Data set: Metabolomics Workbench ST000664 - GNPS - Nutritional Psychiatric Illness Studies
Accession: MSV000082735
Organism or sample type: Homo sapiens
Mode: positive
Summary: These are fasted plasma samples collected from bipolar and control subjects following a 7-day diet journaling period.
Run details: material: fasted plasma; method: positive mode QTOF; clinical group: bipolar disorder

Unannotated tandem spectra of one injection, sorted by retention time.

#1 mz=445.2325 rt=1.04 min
59.0639(154), 202.9653(7), 220.9710(21),
296.8611(10), 296.9973(10), 324.9853(10),
333.0904(26), 338.9346(11), 340.9995(32),
385.2594(11), 392.3306(51), 410.3370(25),
427.3154(6), 445.2302(1000)

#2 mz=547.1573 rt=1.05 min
133.0829(6), 361.2714(15), 427.0124(37),
469.1057(28), 487.1146(6), 511.1133(10),
512.3352(23), 538.3627(20), 547.1594(1000)

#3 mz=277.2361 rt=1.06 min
57.0719(195), 71.0886(174), 89.0613(432),
133.0829(244), 151.0973(411), 159.0806(175),
159.1151(232), 161.0963(241), 179.1056(410),
215.1979(178), 217.0174(200), 221.1153(972),
235.1704(1000), 277.2328(965)

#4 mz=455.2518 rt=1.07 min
59.0633(494), 263.1291(22), 455.2505(1000)

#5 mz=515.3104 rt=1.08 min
59.0630(136), 100.1143(24), 116.9704(10),
119.0853(15), 133.0890(7), 195.0395(48),
217.0135(14), 321.2384(33), 321.2548(8),
416.2102(16), 416.2290(13), 497.3613(25),
498.3813(55), 515.3077(1000)

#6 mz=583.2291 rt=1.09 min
59.0632(114), 59.0708(17), 195.0374(105),
297.1211(145), 315.1998(6), 317.1837(11),
335.1156(23), 371.0581(94), 389.0568(18),
389.0751(31), 503.3219(14), 520.8664(21),
523.3193(71), 583.2350(1000)

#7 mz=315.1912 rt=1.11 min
89.0069(87), 91.0555(134), 92.0585(55),
135.0463(141), 150.0238(129), 151.0262(93),
184.9417(142), 185.1184(101), 230.9860(187),
273.0339(59), 273.0493(71), 280.2296(72),
280.2488(60), 315.1903(1000)

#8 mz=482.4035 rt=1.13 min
89.0605(80), 133.0847(119), 177.1115(88),
184.0720(345), 279.2288(97), 283.1744(539),
401.3362(138), 411.3212(138), 419.3501(140),
424.3181(270), 429.3310(193), 447.3380(228),
465.3638(675), 482.3978(1000)

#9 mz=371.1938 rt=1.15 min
59.0624(1000), 116.9676(52), 195.0350(117),
268.2617(114), 275.2895(30), 279.2399(30),
311.1952(43), 353.2770(80)

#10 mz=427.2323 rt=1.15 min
59.0638(277), 195.0336(34), 232.9861(31),
329.1155(15), 335.3150(15), 367.2422(16),
409.2348(33), 409.2548(17), 410.3075(25),
427.2348(1000)

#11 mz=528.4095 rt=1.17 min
89.0609(62), 133.0820(33), 177.1107(38),
273.2401(39), 349.2919(44), 351.2333(20),
371.2252(139), 439.3480(22), 467.3485(23),
475.3755(108), 493.3781(99), 493.4063(18),
511.3790(318), 528.4062(1000)

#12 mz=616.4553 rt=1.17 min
89.0634(21), 133.0824(25), 177.1239(15),
229.2207(21), 317.1773(20), 417.2479(29),
459.2951(30), 500.2384(51), 556.2596(60),
557.1470(17), 557.1680(50), 599.3926(28),
599.4318(199), 616.4603(1000)

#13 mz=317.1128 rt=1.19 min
59.0653(36), 98.9768(70), 137.1284(73),
196.9175(153), 238.9502(48), 246.2194(49),
246.2338(73), 256.9641(555), 257.0162(100),
264.2354(151), 274.9794(180), 282.2539(339),
300.2624(135), 317.1143(1000)

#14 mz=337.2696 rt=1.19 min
59.0627(1000), 123.0814(38), 137.0904(41),
174.9272(34), 201.0444(188), 277.0255(111),
279.0938(343), 337.2681(560)

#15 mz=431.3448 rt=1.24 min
59.0635(613), 116.9669(22), 134.9760(21),
195.0367(126), 237.0837(144), 387.2501(47),
413.3077(24), 431.3441(1000)

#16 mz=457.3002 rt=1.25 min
59.0635(489), 119.0858(15), 161.1313(18),
199.0717(16), 299.1530(15), 336.9762(21),
337.1990(31), 396.9903(42), 397.2022(40),
398.2082(17), 399.2495(129), 422.3329(17),
457.2991(1000)

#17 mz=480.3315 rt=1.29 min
89.0627(274), 175.0198(118), 177.1079(223),
231.0867(204), 281.0612(112), 339.2599(82),
371.1172(172), 408.7522(135), 420.1920(321),
427.3157(139), 463.2198(553), 463.3370(481),
471.8214(617), 480.3301(1000)

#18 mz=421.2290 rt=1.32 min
59.0657(9), 146.9758(10), 146.9878(10),
203.0392(49), 221.0490(24), 240.9899(12),
256.9624(26), 270.1735(7), 321.1479(151),
338.9671(67), 354.2763(15), 372.2780(47),
403.3461(56), 421.2289(1000)

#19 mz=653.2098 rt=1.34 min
59.0632(176), 104.1094(183), 337.0215(110),
532.9962(46), 579.2246(120), 597.2164(191),
597.2383(97), 597.2556(49), 653.2016(1000)

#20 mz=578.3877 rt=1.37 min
104.1076(37), 184.0729(142), 502.3257(55),
520.3364(1000), 578.3889(100)

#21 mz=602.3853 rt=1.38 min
184.0726(66), 526.3198(40), 544.3354(1000),
602.3844(101)

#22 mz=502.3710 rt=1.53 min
89.0613(47), 121.0649(53), 133.0862(76),
165.0911(62), 177.1120(44), 209.1171(29),
247.2050(80), 291.2314(132), 335.2561(27),
359.2046(314), 361.2715(30), 485.3454(783),
502.3699(1000)

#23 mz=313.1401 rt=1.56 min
65.0404(83), 91.0558(750), 149.0228(1000),
185.1184(40), 205.0838(126), 205.0916(42)

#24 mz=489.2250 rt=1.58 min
105.0709(312), 195.0327(71), 237.0804(52),
369.1577(65), 489.2202(1000)

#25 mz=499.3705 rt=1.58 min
59.0627(202), 86.0972(82), 104.1069(49),
104.1140(62), 105.1148(54), 124.9999(79),
184.0715(1000), 185.0750(859), 186.0780(810),
187.0806(288), 195.0379(55), 327.2840(112),
481.3305(486), 497.7423(39)

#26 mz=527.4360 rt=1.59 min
59.0627(239), 89.0588(8), 89.0639(16),
104.1078(29), 133.0911(20), 177.1074(23),
177.1149(29), 217.0174(26), 327.1978(122),
328.2078(75), 459.2485(84), 518.3375(10),
527.4343(1000)

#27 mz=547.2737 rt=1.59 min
104.1076(168), 105.1114(54), 133.0861(127),
184.0727(850), 185.0764(218), 248.2080(57),
291.2292(82), 292.2325(93), 403.2354(60),
404.2361(140), 529.3469(463), 530.3743(1000),
545.6010(73), 547.2754(262)

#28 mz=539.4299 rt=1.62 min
149.1275(67), 223.1704(94), 239.1627(97),
343.2592(73), 379.2745(114), 391.3608(242),
405.3694(118), 457.3972(67), 467.3789(259),
485.4042(104), 486.3884(69), 503.4066(614),
504.4113(332), 521.4140(1000)

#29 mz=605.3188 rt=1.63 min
59.0633(48), 184.0744(85), 217.0172(64),
411.0419(50), 508.3217(33), 520.3110(49),
529.3445(74), 546.3501(89), 547.3553(1000),
588.4150(163), 605.3149(565)

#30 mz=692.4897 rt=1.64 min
133.0856(21), 184.0736(45), 185.0787(17),
305.2487(34), 479.3308(18), 480.3359(32),
496.3358(44), 497.3409(176), 498.3432(487),
518.3207(27), 589.1672(25), 632.2568(60),
675.4608(162), 692.4867(1000)

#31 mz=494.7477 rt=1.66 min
59.0638(404), 86.0938(98), 104.1063(322),
184.0701(1000), 281.1558(530), 283.2671(709),
313.2675(373), 435.1501(220), 477.2002(920)

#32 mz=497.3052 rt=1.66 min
86.0980(57), 104.1080(265), 105.1108(86),
125.0000(87), 184.0730(1000), 185.0763(375),
258.1100(31), 314.2751(86), 420.2574(34),
479.3301(561), 495.7471(41)

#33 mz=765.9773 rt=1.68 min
459.2451(296), 518.3176(1000), 765.9884(190)

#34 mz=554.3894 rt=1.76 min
104.1072(34), 184.0726(154), 478.3263(86),
496.3362(1000), 554.3882(100)

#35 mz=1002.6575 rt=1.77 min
104.1059(16), 459.2471(17), 496.3305(110),
498.3404(13), 518.3134(149), 519.3168(13),
520.3287(21), 534.2944(108), 754.9806(16),
954.6023(14), 991.6649(231), 991.7359(25),
992.6761(14), 1002.6487(1000)

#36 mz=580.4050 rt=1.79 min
184.0733(152), 504.3421(64), 522.3531(1000),
580.4050(129)

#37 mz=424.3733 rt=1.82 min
89.0611(167), 133.0862(255), 177.1124(78),
195.1231(38), 239.1494(1000), 407.2544(60),
407.3354(488)

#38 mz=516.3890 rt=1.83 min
89.0616(27), 121.0670(41), 133.0870(49),
165.0903(44), 195.0396(20), 209.1196(35),
261.2182(31), 261.2274(31), 305.2454(108),
315.1829(31), 359.2043(184), 457.2711(46),
499.3597(539), 516.3854(1000)

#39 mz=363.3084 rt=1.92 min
59.0627(87), 89.0613(147), 133.0840(232),
195.0376(119), 195.1237(713), 251.0543(148),
281.1737(91), 286.2175(69), 303.2156(1000),
304.2287(73), 321.2241(78), 346.0202(143),
346.2699(70), 363.3055(994)

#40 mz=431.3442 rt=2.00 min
59.0631(78), 116.9686(183), 195.0357(712),
237.0827(1000), 301.2694(30), 385.3623(77),
413.3334(263)

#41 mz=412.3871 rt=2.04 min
59.0626(907), 100.1161(29), 150.0266(36),
217.0180(88), 218.0240(105), 232.9810(36),
293.0015(55), 352.0404(31), 377.2817(32),
412.3876(1000)

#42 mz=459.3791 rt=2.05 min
59.0633(551), 316.1743(55), 338.9803(46),
371.1851(58), 402.0749(22), 415.1544(30),
441.3350(31), 442.3178(31), 445.1070(24),
459.3750(1000)

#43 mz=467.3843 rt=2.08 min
59.0633(135), 279.2321(106), 280.2352(121),
306.2642(39), 390.3434(61), 403.3476(81),
404.3580(1000), 409.3759(60), 414.3401(497),
432.3548(618), 449.3580(39), 450.3603(112),
450.3790(47), 467.3865(587)

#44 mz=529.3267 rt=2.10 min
104.1084(105), 162.9486(17), 179.1151(16),
240.0984(22), 327.2890(44), 329.2074(49),
330.2145(19), 357.1848(19), 445.1975(28),
489.2168(19), 492.2811(41), 492.3424(154),
499.7928(38), 529.3268(1000)

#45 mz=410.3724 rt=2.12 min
59.0632(489), 149.0229(143), 261.1473(17),
393.2239(44), 410.3729(1000)

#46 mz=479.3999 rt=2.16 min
59.0631(289), 177.1246(37), 195.0354(68),
479.4023(1000)

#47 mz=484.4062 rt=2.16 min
89.0609(62), 90.0613(27), 133.0885(79),
134.0906(60), 135.0931(51), 177.1132(36),
178.1133(20), 283.1794(115), 284.1754(275),
285.1802(352), 431.3545(42), 467.3813(169),
482.8865(31), 484.4071(1000)

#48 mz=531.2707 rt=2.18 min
119.0862(536), 133.0648(98), 235.1482(27),
243.1019(17), 263.1261(41), 307.1166(43),
397.2002(75), 411.1794(58), 531.2703(1000)

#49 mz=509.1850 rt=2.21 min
104.1092(66), 147.1178(39), 184.0737(64),
193.0435(26), 223.0538(137), 279.1164(65),
303.0238(30), 321.0219(35), 321.0431(25),
335.1741(47), 397.0622(60), 453.1205(361),
507.5394(26), 509.1852(1000)

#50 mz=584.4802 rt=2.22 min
89.0622(85), 133.0859(220), 177.1104(161),
221.1375(80), 279.2229(72), 371.0602(87),
371.2266(1000), 503.4541(72), 513.4114(165),
523.1855(162), 531.4339(358), 549.4127(75),
549.4432(508), 567.4559(585)

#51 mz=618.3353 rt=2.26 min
88.0774(86), 119.0859(83), 133.0672(15),
195.0366(15), 263.1265(28), 307.1130(14),
339.2495(12), 397.2055(44), 411.1676(13),
411.1897(15), 531.2717(261), 558.4442(23),
583.3716(12), 618.3383(1000)

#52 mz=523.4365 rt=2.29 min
59.0639(128), 104.1092(233), 105.1148(51),
124.9985(121), 184.0737(1000), 185.0780(266),
217.0146(141), 431.3578(98), 463.1851(304),
487.4250(203), 505.3501(498), 505.4262(577),
521.6710(81), 523.4343(771)

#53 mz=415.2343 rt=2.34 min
295.1933(1000), 296.1969(34), 313.2045(164),
355.2154(219)

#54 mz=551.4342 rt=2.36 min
119.0854(125), 120.0886(56), 237.1614(31),
238.1659(35), 295.1923(1000), 313.2057(183),
491.2222(75), 534.2904(406), 551.4313(768)

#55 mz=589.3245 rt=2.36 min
59.0632(127), 531.2776(9), 589.3223(1000)

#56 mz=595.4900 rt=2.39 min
195.0388(48), 279.2339(47), 391.3521(201),
401.1916(482), 405.3698(125), 435.3471(202),
535.1824(136), 535.2966(83), 541.4506(52),
559.4671(550), 560.4717(257), 577.4785(1000),
578.4834(53), 595.4852(586)

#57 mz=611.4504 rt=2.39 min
279.2330(125), 280.2343(121), 295.1939(1000),
313.2058(226), 355.2108(101), 404.3614(126),
491.2258(79), 524.3723(141), 551.4304(772),
558.4580(225), 569.4426(67), 576.4684(576),
594.4782(458), 611.4445(457)

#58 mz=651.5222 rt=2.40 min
59.0631(116), 184.0739(411), 185.0776(83),
354.2397(33), 395.0709(34), 457.3334(38),
489.2114(42), 489.2289(21), 547.2924(29),
591.4095(25), 593.4762(40), 633.4164(19),
649.3575(19), 651.5236(1000)

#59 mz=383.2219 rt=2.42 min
81.0741(86), 83.0536(174), 91.0556(116),
95.0868(85), 119.0870(1000), 123.1190(77),
130.9362(79), 147.1151(169), 159.0207(88),
211.0516(76), 297.1221(90), 301.2215(422),
323.1777(94), 365.3484(133)

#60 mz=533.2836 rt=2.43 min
119.0875(256), 131.0889(68), 133.0668(149),
195.0355(111), 217.0176(132), 235.1564(91),
237.1650(189), 358.2800(131), 399.1983(40),
474.2643(173), 474.2888(65), 474.3119(43),
498.3409(44), 533.2792(1000)
